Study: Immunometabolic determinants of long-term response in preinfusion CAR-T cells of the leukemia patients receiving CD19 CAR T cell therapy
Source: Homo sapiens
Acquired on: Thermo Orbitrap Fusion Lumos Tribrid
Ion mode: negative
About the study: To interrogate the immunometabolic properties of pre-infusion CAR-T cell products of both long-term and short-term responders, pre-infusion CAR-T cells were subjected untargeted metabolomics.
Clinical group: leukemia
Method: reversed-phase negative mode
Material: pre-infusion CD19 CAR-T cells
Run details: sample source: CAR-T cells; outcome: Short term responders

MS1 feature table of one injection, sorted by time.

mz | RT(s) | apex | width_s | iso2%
499.021 | 507 | 2.4e5 | 51 | -
490.996 | 507 | 2.3e5 | 45 | -
507.009 | 507 | 2.3e5 | 42 | -
509.006 | 507 | 2.2e5 | 48 | -
521.006 | 507 | 2.2e5 | 47 | -
495.028 | 507 | 2.1e5 | 64 | -
827.566 | 507 | 2.0e5 | 60 | -
563.034 | 507 | 1.9e5 | 13 | -
513.037 | 507 | 1.9e5 | 37 | -
561.018 | 507 | 1.8e5 | 44 | -
482.990 | 507 | 1.7e5 | 28 | -
585.019 | 507 | 1.6e5 | 46 | -
545.044 | 507 | 1.5e5 | 42 | -
579.008 | 507 | 1.4e5 | 46 | -
390.984 | 507 | 1.4e5 | 52 | -
573.038 | 507 | 1.3e5 | 40 | -
536.999 | 507 | 1.2e5 | 47 | -
414.984 | 507 | 1.1e5 | 50 | -
639.030 | 507 | 1.1e5 | 7 | -
870.551 | 507 | 1.1e5 | 3 | -
383.032 | 507 | 8.1e4 | 6 | -
256.985 | 507 | 7.7e4 | 4 | -
463.003 | 507 | 2.6e5 | 46 | -
469.012 | 507 | 2.5e5 | 46 | -
422.990 | 507 | 1.7e5 | 46 | -
222.078 | 507 | 1.4e5 | 2 | -
450.984 | 507 | 1.4e5 | 39 | -
635.015 | 507 | 1.3e5 | 10 | -
426.984 | 507 | 1.1e5 | 52 | -
474.983 | 507 | 9.8e4 | 18 | -
131.035 | 507 | 9.6e4 | 77 | -
192.990 | 507 | 9.1e4 | 8 | -
541.051 | 507 | 8.6e4 | 29 | -
328.905 | 507 | 8.4e4 | 8 | -
326.904 | 507 | 6.6e4 | 5 | -
509.062 | 507 | 6.3e4 | 6 | -
547.022 | 508 | 2.4e5 | 53 | -
541.032 | 508 | 1.6e5 | 49 | -
591.029 | 508 | 1.4e5 | 37 | -
583.021 | 508 | 1.0e5 | 13 | -
